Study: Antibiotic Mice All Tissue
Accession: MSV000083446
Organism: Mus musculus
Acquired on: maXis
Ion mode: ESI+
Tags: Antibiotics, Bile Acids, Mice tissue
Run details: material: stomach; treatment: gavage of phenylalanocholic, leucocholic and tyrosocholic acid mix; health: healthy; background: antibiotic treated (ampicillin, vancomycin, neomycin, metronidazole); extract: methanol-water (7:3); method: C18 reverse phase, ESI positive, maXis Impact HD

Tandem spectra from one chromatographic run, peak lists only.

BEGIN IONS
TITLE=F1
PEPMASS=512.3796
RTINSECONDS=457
510.3961 93
509.3850 36
348.2465 6
341.3084 27
240.1003 6
184.0756 43
181.0284 6
125.0006 8
105.1117 7
104.1085 100
END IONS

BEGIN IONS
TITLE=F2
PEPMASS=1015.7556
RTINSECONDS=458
1015.7678 11
524.3862 3
511.4038 9
510.3977 38
509.3890 27
508.3845 100
104.1086 9
END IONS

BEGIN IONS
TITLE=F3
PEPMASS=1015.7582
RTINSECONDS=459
511.4078 9
510.4019 49
510.3416 7
509.3948 23
509.3471 5
509.2928 4
508.3855 100
508.2808 4
184.0773 5
104.1104 10
END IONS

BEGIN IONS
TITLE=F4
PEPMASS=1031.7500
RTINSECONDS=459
1031.7476 21
1029.7250 9
525.3827 18
524.3788 68
522.3723 18
510.3994 41
509.3834 34
508.3869 100
184.0792 23
104.1094 43
END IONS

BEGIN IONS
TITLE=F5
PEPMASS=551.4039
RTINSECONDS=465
369.3375 5
369.3021 4
258.1200 4
185.9957 4
185.0694 5
184.0756 100
159.0710 5
156.1409 6
105.1107 6
104.1092 19
END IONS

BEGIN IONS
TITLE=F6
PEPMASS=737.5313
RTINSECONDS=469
413.2059 26
411.2078 80
409.2093 33
379.2763 59
378.2747 67
377.2706 33
337.2781 34
263.2386 100
245.2269 36
184.0751 24
END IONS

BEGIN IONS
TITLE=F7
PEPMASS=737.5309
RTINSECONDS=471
413.2060 21
411.2077 63
383.2502 19
379.2754 67
378.2726 66
377.2722 36
337.2783 26
263.2393 100
245.2279 36
184.0760 36
END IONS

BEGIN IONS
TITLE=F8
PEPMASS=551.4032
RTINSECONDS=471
549.3741 9
393.2329 14
374.7708 19
374.2622 23
369.3398 24
337.2766 13
337.2111 25
184.0742 100
130.0875 98
104.1074 27
END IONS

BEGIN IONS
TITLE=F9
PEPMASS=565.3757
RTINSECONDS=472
547.3621 9
184.0754 100
175.1546 5
149.0750 33
147.1147 7
119.0850 6
105.0674 5
104.1065 29
102.0357 7
86.0949 5
END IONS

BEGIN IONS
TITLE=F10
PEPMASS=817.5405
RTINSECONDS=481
461.2645 10
411.2919 12
410.2743 6
409.2725 23
299.2935 7
297.2739 6
239.2391 6
184.0751 59
169.0278 100
113.0008 18
END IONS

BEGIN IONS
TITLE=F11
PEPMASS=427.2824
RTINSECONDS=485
258.0106 3
170.0289 9
169.0259 39
155.9999 3
151.0183 3
136.9975 4
131.0887 3
113.0002 100
85.0293 12
END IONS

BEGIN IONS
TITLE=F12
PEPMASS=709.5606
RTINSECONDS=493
381.2884 4
380.2864 17
379.2827 75
377.2654 3
354.2704 21
353.2667 100
END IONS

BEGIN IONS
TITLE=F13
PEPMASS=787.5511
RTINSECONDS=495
434.2754 8
433.2716 35
432.2589 15
431.2552 76
191.0089 4
185.0795 6
184.0738 100
END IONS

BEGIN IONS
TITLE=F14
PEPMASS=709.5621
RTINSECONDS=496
380.2865 14
379.2834 100
378.2706 5
377.2643 24
354.2753 19
353.2675 91
353.2193 7
351.2332 6
349.2192 5
184.0743 4
END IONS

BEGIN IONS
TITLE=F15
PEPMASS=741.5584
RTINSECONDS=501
415.2199 18
413.2195 34
385.2669 10
382.2915 22
381.2897 79
380.2875 100
379.2833 61
339.2918 11
265.2531 36
247.2471 10
END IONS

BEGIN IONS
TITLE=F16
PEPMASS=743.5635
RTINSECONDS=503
741.5474 8
482.2268 7
415.2156 9
413.2334 8
339.2892 10
286.9797 9
245.0375 9
186.0765 8
185.0743 12
184.0728 100
END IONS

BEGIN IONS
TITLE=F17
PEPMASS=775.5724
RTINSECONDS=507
421.2783 6
420.2823 27
419.2791 100
379.2889 11
377.2599 7
184.0741 13
END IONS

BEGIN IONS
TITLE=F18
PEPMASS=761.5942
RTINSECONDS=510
433.2747 13
431.2572 14
406.3012 7
405.3012 34
379.2866 8
377.2677 6
185.0773 5
184.0736 100
END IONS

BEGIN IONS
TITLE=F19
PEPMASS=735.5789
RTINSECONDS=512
380.2882 22
379.2832 86
378.2726 4
377.2688 26
184.0741 100
END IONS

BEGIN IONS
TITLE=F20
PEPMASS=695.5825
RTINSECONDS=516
380.2859 23
379.2851 100
379.2198 8
378.2718 14
378.2184 3
377.2704 19
340.2889 19
339.2903 87
177.1625 3
END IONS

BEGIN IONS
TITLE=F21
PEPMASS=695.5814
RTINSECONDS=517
381.2857 4
380.2908 16
379.2856 100
378.2670 14
377.2719 27
340.2925 11
339.2884 80
337.2713 8
309.2778 23
185.0787 4
END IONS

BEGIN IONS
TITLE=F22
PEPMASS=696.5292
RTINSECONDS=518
380.2931 7
379.2860 17
377.2734 5
340.2980 5
339.2875 14
311.2903 4
310.2849 17
309.2802 100
133.0873 10
117.0888 5
END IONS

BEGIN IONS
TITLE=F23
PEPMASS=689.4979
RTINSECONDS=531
689.4974 100
485.2971 4
409.2589 8
409.2296 4
391.2547 4
353.2262 16
339.2199 4
287.0112 4
184.0777 5
149.1279 4
END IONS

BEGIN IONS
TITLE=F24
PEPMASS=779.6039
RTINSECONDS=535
423.3017 4
422.2975 25
421.2939 100
382.3006 3
381.2982 13
END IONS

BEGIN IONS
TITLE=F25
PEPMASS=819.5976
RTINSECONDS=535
455.2137 4
447.1986 3
423.3048 9
422.2975 23
421.2947 100
403.2567 3
391.2011 5
382.2912 5
184.0732 25
135.1178 4
END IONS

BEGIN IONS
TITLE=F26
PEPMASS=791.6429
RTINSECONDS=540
605.5447 10
604.5374 6
603.5197 5
431.2615 4
408.3193 24
407.3139 63
185.0816 13
184.0733 100
97.1010 3
END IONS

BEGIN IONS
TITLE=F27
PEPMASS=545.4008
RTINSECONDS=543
527.3903 14
415.3331 26
339.3148 17
338.3032 43
268.2745 11
267.2646 26
261.1278 28
149.0739 100
132.0492 14
95.0899 11
END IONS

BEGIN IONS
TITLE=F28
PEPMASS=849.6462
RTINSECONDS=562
552.5090 3
451.3196 4
450.3304 27
449.3247 100
424.3195 9
424.2862 3
423.3101 47
283.9989 7
184.0685 3
169.0253 3
END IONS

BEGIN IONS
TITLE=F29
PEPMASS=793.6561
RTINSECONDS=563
450.3253 24
449.3235 100
367.3176 22
184.0744 24
END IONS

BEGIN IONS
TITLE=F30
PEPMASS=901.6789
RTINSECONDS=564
628.5581 3
477.3497 6
476.3440 37
475.3404 100
450.3371 3
449.3223 20
283.9978 4
184.0704 4
END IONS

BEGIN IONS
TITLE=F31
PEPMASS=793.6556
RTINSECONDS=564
606.5416 9
605.5601 16
459.2551 11
450.3308 17
449.3250 100
367.3194 21
339.2947 8
185.0764 11
184.0729 48
149.0691 7
END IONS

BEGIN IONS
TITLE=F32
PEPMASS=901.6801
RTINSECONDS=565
627.5358 7
603.5399 3
477.3503 10
476.3483 29
475.3417 100
475.2774 9
451.3458 4
450.3301 5
449.3254 27
184.0725 6
END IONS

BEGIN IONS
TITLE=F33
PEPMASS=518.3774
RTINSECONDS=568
473.3275 9
418.2624 6
418.2296 4
417.2556 22
362.1992 15
361.1944 100
306.1360 9
305.1320 44
249.0689 10
END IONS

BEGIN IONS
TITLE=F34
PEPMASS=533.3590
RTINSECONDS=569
495.3047 8
418.2636 5
417.2592 36
363.1716 6
362.1943 27
361.1948 100
361.1462 5
306.1358 8
305.1328 36
249.0693 10
END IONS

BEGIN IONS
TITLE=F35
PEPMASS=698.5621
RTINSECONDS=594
518.5023 12
488.4688 7
355.0721 12
331.0013 7
322.0074 5
280.2633 7
268.0021 7
263.2579 33
262.2539 100
END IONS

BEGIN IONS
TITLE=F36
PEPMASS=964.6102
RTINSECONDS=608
964.6060 100
683.3633 6
619.5291 15
618.5272 10
617.5093 8
339.2847 16
338.2770 39
337.2724 34
264.2390 6
263.2327 7
END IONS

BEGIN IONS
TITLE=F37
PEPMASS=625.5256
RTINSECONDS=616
623.0303 27
622.0310 100
559.0203 4
558.0291 5
541.0079 4
540.0107 17
477.9957 4
415.9718 4
413.9850 5
195.1341 4
END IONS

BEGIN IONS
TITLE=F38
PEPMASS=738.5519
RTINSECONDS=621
738.5538 100
320.2073 1
195.1168 2
185.0757 3
184.0754 14
166.1716 1
END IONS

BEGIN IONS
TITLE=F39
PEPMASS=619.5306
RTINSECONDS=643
617.5233 14
558.0306 23
541.0136 16
540.0095 100
477.9926 29
475.9930 21
455.9782 14
393.9726 28
337.2681 21
201.1609 13
END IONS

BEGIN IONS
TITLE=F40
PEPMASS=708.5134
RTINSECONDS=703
665.4586 8
664.4632 26
663.4559 53
609.3982 11
608.3984 38
607.3896 100
552.3316 30
551.3306 89
496.2729 19
495.2671 59
END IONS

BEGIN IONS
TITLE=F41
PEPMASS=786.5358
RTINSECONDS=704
664.4601 25
663.4538 24
607.3877 29
551.3378 32
495.2755 11
184.0752 31
125.0707 12
124.0870 100
123.0977 13
122.0966 11
END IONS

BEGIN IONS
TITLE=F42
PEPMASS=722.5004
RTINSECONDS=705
685.4391 100
664.4568 14
663.4470 10
640.4902 12
639.4963 25
608.3950 11
607.4008 12
551.3336 21
496.2675 10
495.2642 19
END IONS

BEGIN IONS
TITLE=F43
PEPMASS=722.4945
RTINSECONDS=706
686.4413 6
685.4391 100
664.4506 8
663.4587 14
639.4945 8
608.4085 7
607.3887 18
552.3385 9
551.3336 26
495.2723 12
END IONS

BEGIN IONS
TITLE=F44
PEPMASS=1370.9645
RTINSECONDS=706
710.5190 8
709.5200 46
708.5120 100
708.3907 3
665.4525 4
664.4684 10
664.4117 5
663.4518 16
END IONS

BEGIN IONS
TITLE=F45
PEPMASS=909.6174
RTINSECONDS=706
686.4412 6
685.4446 21
429.2412 5
249.1844 5
248.1638 8
247.1681 100
247.1399 7
246.2338 5
206.1316 4
124.0877 51
END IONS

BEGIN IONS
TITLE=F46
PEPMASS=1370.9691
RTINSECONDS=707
710.5299 11
709.5176 52
708.5148 100
708.4421 9
665.4809 3
664.4590 9
663.4628 16
663.3835 5
END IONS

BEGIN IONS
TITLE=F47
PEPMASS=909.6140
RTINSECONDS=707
686.4447 16
685.4396 20
663.4650 6
493.3947 5
248.1724 7
247.1663 100
246.1004 7
188.1104 5
124.0872 29
END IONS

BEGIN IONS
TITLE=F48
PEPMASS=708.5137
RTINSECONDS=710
664.4598 26
663.4586 64
609.3938 9
608.3973 31
607.3924 82
552.3317 28
551.3285 100
496.2723 24
495.2666 64
439.1998 11
END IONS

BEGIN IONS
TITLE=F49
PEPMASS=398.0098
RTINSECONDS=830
393.9852 11
326.9779 11
277.9624 10
256.8769 10
177.9789 8
156.9835 7
151.9851 14
133.9706 59
115.9593 100
113.9637 14
END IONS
